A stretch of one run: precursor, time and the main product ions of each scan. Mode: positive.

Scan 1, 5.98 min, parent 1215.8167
strong (>30%): 825.5242 826.5294
medium (5-30%): 435.2487 819.5104 820.5133 821.5142 822.5206 827.5277
weak (<5%): 391.2877 413.2659 436.2467 823.5104 824.5112 828.5309 838.5255 1211.8033 1212.7817 1213.8025

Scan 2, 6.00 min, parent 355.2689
strong (>30%): 145.1021 309.2592
medium (5-30%): 81.0714 105.0720 107.0865 119.0867 121.1022 133.1027 143.0863 146.1066 147.1180 149.1335 157.1019 199.1501 201.1654 213.1642 227.1805 310.2585

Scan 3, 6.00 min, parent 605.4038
strong (>30%): 355.2643 373.2738 401.2514 410.2578 410.7595 605.3954
medium (5-30%): 309.2591 337.2545 356.2669 374.2768 391.2845 392.2481 392.2850 401.7552 402.2571 411.2630
weak (<5%): 419.2598 596.9006

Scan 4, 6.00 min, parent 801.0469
strong (>30%): 413.2670
medium (5-30%): 391.2847 414.2708 605.3969 605.8983
weak (<5%): 392.2872 408.3098 415.2713 431.2758 606.4004

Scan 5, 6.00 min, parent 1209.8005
strong (>30%): 819.5071 820.5135
medium (5-30%): 821.5176 825.5284 837.5170 1209.7891
weak (<5%): 435.2493 822.5064 823.4992 825.4525 826.5295 838.5333 1014.4792

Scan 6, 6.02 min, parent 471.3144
strong (>30%): 435.2493 471.3088
medium (5-30%): 411.2234 413.2651 429.2309 436.2524 447.2470 465.2503 469.3389
weak (<5%): 260.0718 314.8492 343.6561 390.0978 431.7372

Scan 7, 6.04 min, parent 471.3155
strong (>30%): 285.0220 285.2425 412.2315 435.2482 445.2231 460.0320

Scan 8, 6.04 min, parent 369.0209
strong (>30%): 268.2638
medium (5-30%): 269.2670 325.2534
weak (<5%): 58.9612 211.2053 212.9376 229.1636 264.9814 287.9846

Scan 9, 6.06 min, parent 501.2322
strong (>30%): 142.9403 445.2273
medium (5-30%): 86.0995 135.1186 144.9345 427.2168 433.2321 436.2221 437.2040 439.2118 446.2276 463.2435

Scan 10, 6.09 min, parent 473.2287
strong (>30%): 427.2173 445.2279 446.2305
medium (5-30%): 428.2189 434.2365 436.7205 447.2325 463.2361 464.2518
weak (<5%): 107.0848 159.1219 409.2065 411.2463 429.2208 433.2286 435.2429 436.2197 437.2173

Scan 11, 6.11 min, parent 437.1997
strong (>30%): 437.1938
medium (5-30%): 427.2217
weak (<5%): 80.0588 95.0496 105.0692 121.1023 148.1236 165.0937 203.1740 266.9248 336.2412 348.0654 389.2214 409.1960 426.2560 435.2379

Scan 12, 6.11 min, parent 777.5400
strong (>30%): 371.2591 389.2697
medium (5-30%): 325.2526 353.2507 372.2605 390.2711 437.1949
weak (<5%): 211.1744 326.2578 335.2407 336.2404 354.2513 355.2663 371.2067 373.2617 392.1238 433.2356 438.1933

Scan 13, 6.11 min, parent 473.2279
strong (>30%): 427.2177 445.2273
medium (5-30%): 411.2525 428.2224 433.2379 436.2199 446.2317 447.2389 463.2423 464.2409
weak (<5%): 279.1092 409.2067 412.2575 415.2225 429.2198 448.2848 465.2453 470.2891

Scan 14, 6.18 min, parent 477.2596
strong (>30%): 431.2472 449.2588
medium (5-30%): 395.2251 396.2308 413.2380 414.2419 432.2510 450.2606 467.2703
weak (<5%): 161.1321 395.8680 429.2299 433.2557 434.2478 451.2616 452.2576 453.2509 468.2720

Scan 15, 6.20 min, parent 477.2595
strong (>30%): 431.2461 449.2577
medium (5-30%): 395.2244 413.2378 414.2381 432.2512 450.2620 467.2675 468.2659
weak (<5%): 82.9479 357.2785 396.2327 415.2437 415.2861 433.2546 451.2658 469.2806

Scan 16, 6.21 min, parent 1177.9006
strong (>30%): 357.2794 375.2907
medium (5-30%): 358.2817 376.2931 393.3004 785.5933 786.5927
weak (<5%): 339.2638 359.2850 394.3015 749.5693 750.5804 751.5784 767.5922 768.5852 787.5972

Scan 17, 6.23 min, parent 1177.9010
strong (>30%): 357.2798 375.2899
medium (5-30%): 358.2839 359.2835 376.2930 393.3008 749.5735 785.5900 786.6014
weak (<5%): 195.1400 203.1815 339.2704 357.2331 358.2273 395.3014 750.5743 767.5860 787.5955

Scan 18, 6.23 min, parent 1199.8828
strong (>30%): 415.2837 807.5707
medium (5-30%): 416.2890 417.2899 433.2939 808.5771
weak (<5%): 357.2847 358.2790 417.2345 434.2986 611.4257 611.9266 612.4316 796.1027 806.5577 809.5819 810.5843

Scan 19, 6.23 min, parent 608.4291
strong (>30%): 357.2795 449.2574
medium (5-30%): 358.2813 415.2807 431.2476 450.2647
weak (<5%): 201.1648 215.1830 257.2260 275.1993 359.2876 432.2419 433.2872 467.2683 531.1919 561.2120 579.2187 580.2148

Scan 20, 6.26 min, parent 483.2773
strong (>30%): 437.2644 438.2685
medium (5-30%): 431.2443 439.2615
weak (<5%): 109.1009 311.1497 330.1282 357.2731 395.2222 432.2509 433.2526 435.2420 449.2623 453.2546 455.2763

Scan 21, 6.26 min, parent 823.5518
strong (>30%): 431.2500 449.2566 627.3945 627.8950
medium (5-30%): 357.2780 401.3427 415.2820 432.2566 435.7706 437.2640 450.2593 467.2633 468.2706 609.3768 618.3887 628.3927 628.8940 757.5204

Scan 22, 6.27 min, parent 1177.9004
strong (>30%): 357.2801 375.2904 785.5918 786.5958
medium (5-30%): 358.2827 376.2932 393.3004 767.5816 768.5850 787.5989
weak (<5%): 339.2686 359.2862 377.2966 394.3021 769.5925 788.6010

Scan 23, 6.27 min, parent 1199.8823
strong (>30%): 415.2826 807.5742 808.5775
medium (5-30%): 416.2857 433.2928 809.5815
weak (<5%): 417.2886 434.2951 608.4191 608.9225 609.4236 810.5852

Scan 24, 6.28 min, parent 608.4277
strong (>30%): 357.2802
medium (5-30%): 358.2826 412.2728 421.2791 449.2553
weak (<5%): 195.1353 339.2679 359.2863 403.2681 403.7717 412.7779 413.2775 421.7825 431.2465 467.2686 590.4122 599.4105 599.9193

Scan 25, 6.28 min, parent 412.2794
strong (>30%): 357.2794
medium (5-30%): 195.1383 215.1793 358.2838 395.2274
weak (<5%): 121.1031 147.1163 149.1334 161.1332 175.1490 181.1228 201.1621 221.1564 247.1698 261.1864 275.2028 339.2682 396.2272

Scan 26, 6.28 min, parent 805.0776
strong (>30%): 415.2827
medium (5-30%): 416.2866 433.2929 608.4204 608.9220 609.4243
weak (<5%): 357.2791 358.2812 417.2886 434.2966 599.4142 609.9242 610.4238

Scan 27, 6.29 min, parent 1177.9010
strong (>30%): 357.2797 375.2906 785.5918 786.5956
medium (5-30%): 358.2832 376.2940 393.3020 767.5814 768.5851 787.5997
weak (<5%): 339.2697 359.2858 377.2972 394.3048 749.5739 769.5900 788.6035

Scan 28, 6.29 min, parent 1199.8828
strong (>30%): 415.2824 807.5738 808.5773
medium (5-30%): 416.2858 433.2935 809.5805
weak (<5%): 417.2908 434.2952 608.4182 608.9193 609.4211 810.5851

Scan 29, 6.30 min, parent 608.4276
strong (>30%): 357.2796
medium (5-30%): 358.2833 403.2700 412.2733 421.2782 449.2585 467.2665 608.4207
weak (<5%): 321.2567 339.2688 359.2870 403.7724 412.7747 421.7794 431.2474 450.2649 599.4120 599.9122

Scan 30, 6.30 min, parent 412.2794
strong (>30%): 357.2794
medium (5-30%): 147.1187 215.1821 221.1549 247.1698 275.2016 358.2816 395.2273 397.3130
weak (<5%): 109.1008 135.1181 149.1337 161.1321 201.1643 207.1364 209.1543 229.1977 339.2720

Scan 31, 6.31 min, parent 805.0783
strong (>30%): 415.2823
medium (5-30%): 416.2859 433.2928 608.4188 608.9203 609.4221
weak (<5%): 357.2800 358.2831 413.2664 417.2899 434.2966 599.4136 599.9167 609.9241 610.4205

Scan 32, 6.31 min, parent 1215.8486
strong (>30%): 823.5385 824.5427
medium (5-30%): 825.5419 829.5565
weak (<5%): 431.2549 821.5237 824.0353 826.5479 827.5338 830.5594

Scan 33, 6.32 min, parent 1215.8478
strong (>30%): 823.5374 824.5424
medium (5-30%): 821.5229 822.5278 825.5457 829.5569
weak (<5%): 357.2802 431.2538 824.0372 826.5421 827.5399 828.5410 830.5580

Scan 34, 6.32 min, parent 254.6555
strong (>30%): 81.0710 93.0711 95.0857 105.0713 107.0869 109.1029 121.1016 133.1010 177.0867 178.0950 225.1325 234.1386
medium (5-30%): 130.0471 150.0627 161.1333 170.0815 216.1298 239.0995

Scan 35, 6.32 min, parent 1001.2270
strong (>30%): 607.4118 608.4190 608.9199 609.4237
medium (5-30%): 357.2806 607.9164 609.9256 804.5596 805.0646 805.5739 823.5369
weak (<5%): 610.4131 610.9269 611.4276 785.5804 786.5966 803.5687 821.5301

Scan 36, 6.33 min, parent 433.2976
strong (>30%): 357.2794 395.2268 413.2372 431.2469
medium (5-30%): 81.0719 107.0864 109.1013 147.1182 149.1329 161.1345 187.1498 215.1809 247.1716 261.1877 358.2816 396.2300 414.2359 429.2341

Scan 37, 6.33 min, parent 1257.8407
strong (>30%): 473.2396 474.2405 865.5300
medium (5-30%): 413.2681 471.2260 472.2323 473.3277 475.2391 476.2457 841.9968 862.5016 863.5161 864.5311 866.5300 867.5320 868.5351
weak (<5%): 829.5592 1255.7582

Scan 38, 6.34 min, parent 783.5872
strong (>30%): 355.2640 357.2791 373.2743
medium (5-30%): 337.2535 338.2595 339.2681 356.2672 358.2834 374.2772
weak (<5%): 195.1391 215.1801 243.2123 261.1848 319.2416 321.2583 340.2726 359.2856 375.2877

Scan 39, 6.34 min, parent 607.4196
strong (>30%): 410.2579 410.7623
medium (5-30%): 355.2630 357.2790 373.2751 401.2556 411.2605
weak (<5%): 337.2570 356.2674 358.2838 401.7518 411.7649 412.2605 429.2322 436.2560 447.2369 448.2450 465.2567

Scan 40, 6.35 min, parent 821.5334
strong (>30%): 447.2414 819.5074
medium (5-30%): 413.2682 429.2332 430.2330 435.2474 448.2426 465.2553 466.2564 624.3754 624.8727
weak (<5%): 410.2506 417.2436 431.2346 449.2480 468.2584 625.3787 627.8702

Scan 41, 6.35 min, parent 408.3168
strong (>30%): 337.2520 355.2632
medium (5-30%): 121.1042 133.1023 145.1015 147.1172 157.1006 159.1163 161.1332 173.1317 199.1483 213.1662 255.2149 319.2444 338.2569 356.2660 357.2778 373.2739

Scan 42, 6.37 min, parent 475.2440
strong (>30%): 429.2328 447.2421 448.2449 473.3235
medium (5-30%): 430.2357 431.2462 449.2479 465.2511 466.2550
weak (<5%): 306.2787 337.2493 411.2260 413.2721 414.2738 432.2562 437.2499 438.7437 451.2330

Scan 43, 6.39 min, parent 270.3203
strong (>30%): 186.2229 270.3164
medium (5-30%): 184.2074 187.2261
weak (<5%): 100.1125 102.1296 114.1279 185.0532 185.2106 252.1037

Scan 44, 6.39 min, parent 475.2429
strong (>30%): 429.2310 447.2415
medium (5-30%): 411.2222 430.2377 448.2484 449.2505 465.2520 466.2574 473.3256
weak (<5%): 250.9399 395.2217 412.2172 413.2636 431.2408 432.2630 435.2520 436.2549 473.2762

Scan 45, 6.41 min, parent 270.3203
strong (>30%): 186.2229
medium (5-30%): 84.9631 102.1293 184.2061 187.2270

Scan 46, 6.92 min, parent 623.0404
strong (>30%): 477.9911 540.0068 558.0159
medium (5-30%): 289.9446 331.9558 351.9607 393.9709 413.9773 415.9761 455.9880 457.9832 475.9941 541.0106
weak (<5%): 291.9392

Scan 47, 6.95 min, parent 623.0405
strong (>30%): 540.0064 623.0331
medium (5-30%): 331.9563 393.9720 413.9759 415.9713 455.9895 475.9945 477.9908 541.0079 558.0151
weak (<5%): 351.9595 457.9841 478.9926

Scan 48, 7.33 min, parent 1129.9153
strong (>30%): 359.2953
medium (5-30%): 341.2866 360.2987 735.5929 753.6008 754.6059
weak (<5%): 169.1229 195.1378 323.2751 342.2885 361.3018 699.5718 700.5727 717.5852 718.5863 736.5955 755.6107

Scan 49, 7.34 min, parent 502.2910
strong (>30%): 415.2527 433.2631 451.2744 452.2758
medium (5-30%): 397.2436 398.2455 416.2564 434.2669 469.2862
weak (<5%): 399.2438 415.1951 417.2558 435.2637 437.2569 453.2803 461.2573 474.2949 475.2982

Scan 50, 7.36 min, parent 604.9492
strong (>30%): 359.2929 360.2997 415.2534
medium (5-30%): 109.1031 135.1190 149.1357 195.1415 223.1656 249.1825 263.2023 341.2813 357.2845 397.2325 416.2606 433.2661 452.2791 566.4262 566.9233

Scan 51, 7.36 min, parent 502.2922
strong (>30%): 415.2537 433.2638 451.2728
medium (5-30%): 397.2426 398.2479 416.2568 434.2680 435.2679 452.2789 453.2800
weak (<5%): 399.2494 417.2651 436.2694 454.2796 469.2788 470.2803 499.3356 500.2588

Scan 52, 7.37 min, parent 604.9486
strong (>30%): 359.2955
medium (5-30%): 83.0878 149.1357 163.1495 177.1320 177.1634 191.1428 209.1504 249.1878 263.1986 357.2838 360.2971 397.2390 415.2532 416.2576 433.2607 434.2692 451.2728

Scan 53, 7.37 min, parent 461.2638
strong (>30%): 397.2424 415.2527 433.2629 451.2747
medium (5-30%): 398.2490 416.2542 434.2655 435.2646 452.2761
weak (<5%): 69.0727 341.2824 403.2574 417.2421

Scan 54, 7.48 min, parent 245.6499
strong (>30%): 124.0877
medium (5-30%): 56.9641 67.0491 85.0658 93.0690 109.1018 119.0864 121.1015 123.0798 133.1010 141.0230 148.0874 169.0974 198.1206 203.1407 207.1228 216.1290 225.1361

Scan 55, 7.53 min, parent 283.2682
strong (>30%): 67.0554 69.0712 79.0555 81.0710 83.0861 93.0707 95.0857 97.0651 97.1023 107.0865 121.1017 135.1171
medium (5-30%): 71.0865 91.0552 109.1019 111.0813 125.0969 149.1341

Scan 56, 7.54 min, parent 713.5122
strong (>30%): 339.2214 357.2300 375.2444 713.5016
medium (5-30%): 123.0428 323.2573 340.2190 345.2413 358.2347 376.2441 391.2843 414.2375 431.2495 449.2630 450.2614 695.4399
weak (<5%): 551.1583 677.4333

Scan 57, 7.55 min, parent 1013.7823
strong (>30%): 639.4865 640.4935
medium (5-30%): 323.2588 345.2388 357.2300 375.2460 641.4915 713.4987 977.6828
weak (<5%): 412.9848 413.2667 978.7057 983.7409

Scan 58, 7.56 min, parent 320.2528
strong (>30%): 95.0863 97.1021 109.1027 125.0956 135.1171 149.1346 163.1442

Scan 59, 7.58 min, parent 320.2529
strong (>30%): 107.0854 139.1143

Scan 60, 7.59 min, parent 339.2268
strong (>30%): 321.2121 339.2218
medium (5-30%): 97.0663 135.1163 189.0427 322.2129

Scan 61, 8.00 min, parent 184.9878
strong (>30%): 84.9607 116.9732
medium (5-30%): 56.9432 57.9362 59.9320 67.9354 72.9374 96.9351 97.9690 101.9516 102.9363 117.9785 118.9701 123.0830 126.9682 128.9631 132.9272 133.9723

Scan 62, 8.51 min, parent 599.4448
strong (>30%): 319.1959 337.2072
medium (5-30%): 338.2117 355.2210
weak (<5%): 320.1971 339.2126

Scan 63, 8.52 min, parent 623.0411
strong (>30%): 540.0067
medium (5-30%): 269.9400 289.9441 331.9561 351.9597 393.9697 413.9756 415.9725 455.9875 457.9846 475.9946 477.9899 541.0091 558.0164
weak (<5%): 352.9500 395.9689 559.0193

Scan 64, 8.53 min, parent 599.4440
strong (>30%): 319.1942 337.2070
medium (5-30%): 184.8937 226.9508 320.1980 338.2097 355.2159
weak (<5%): 281.0450 321.1967 525.2542

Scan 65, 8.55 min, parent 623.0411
strong (>30%): 477.9908 540.0068 558.0179
medium (5-30%): 289.9449 331.9550 351.9617 353.9549 393.9716 413.9771 415.9729 455.9870 457.9825 475.9933 541.0078
weak (<5%): 478.9921 559.0196

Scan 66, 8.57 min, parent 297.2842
strong (>30%): 67.0564 69.0716 79.0561 81.0703 83.0871 91.0553 93.0711 95.0866 97.0666 97.1008 107.0862 111.0826 121.1018 135.1172
medium (5-30%): 109.1027 125.0972 149.1342 177.1613

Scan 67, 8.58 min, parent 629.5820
strong (>30%): 247.2445 265.2546 297.2803
medium (5-30%): 83.0875 135.1177 149.1327 163.1500 167.1442 248.2486 266.2578 298.2876 319.1975 337.2059
weak (<5%): 81.0690 150.1391 185.1561 191.1789 209.1942

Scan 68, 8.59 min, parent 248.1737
strong (>30%): 124.0884 148.0881
medium (5-30%): 74.9389 79.0559 93.0693 95.0879 107.0893 109.1032 115.9633 121.1025 125.0889 135.1151 149.1348
weak (<5%): 81.0698 136.1221 152.9951 163.1454

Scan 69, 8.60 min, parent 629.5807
strong (>30%): 247.2430 265.2544 297.2799
medium (5-30%): 109.1023 121.1032 137.1353 165.1653 191.1840 241.2184 248.2494 266.2592 298.2844 337.2049
weak (<5%): 95.0858 135.1147 149.1330 171.1370 177.1688

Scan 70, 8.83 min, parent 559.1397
strong (>30%): 559.1321
weak (<5%): 80.9494 90.9775 162.9078 184.8869 224.0657 225.0476

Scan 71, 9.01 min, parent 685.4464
strong (>30%): 685.4359
weak (<5%): 685.3577

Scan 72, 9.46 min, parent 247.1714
strong (>30%): 124.0874
medium (5-30%): 74.9401 80.9493 107.0612 125.0921 148.0872
weak (<5%): 83.0636 117.9618

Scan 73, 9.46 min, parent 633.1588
strong (>30%): 633.1522
weak (<5%): 284.8145 285.0095 355.0680

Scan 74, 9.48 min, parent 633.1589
strong (>30%): 633.1508
weak (<5%): 80.9477 223.0608 224.0595 225.0388 285.0096 297.0925 298.0843 299.0681 346.7935 356.0784 357.0725 361.0311 374.1051 377.0829 630.4797

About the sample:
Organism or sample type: Homo sapiens
Acquired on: maXis
Preparation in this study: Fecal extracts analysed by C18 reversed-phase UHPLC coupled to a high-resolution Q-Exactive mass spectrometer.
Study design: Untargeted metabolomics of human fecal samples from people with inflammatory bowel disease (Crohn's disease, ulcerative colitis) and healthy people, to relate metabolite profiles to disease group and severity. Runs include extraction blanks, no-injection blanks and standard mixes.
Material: feces
Clinical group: Crohn's disease
Study: IBD Severity Part 2 Human Samples
Accession: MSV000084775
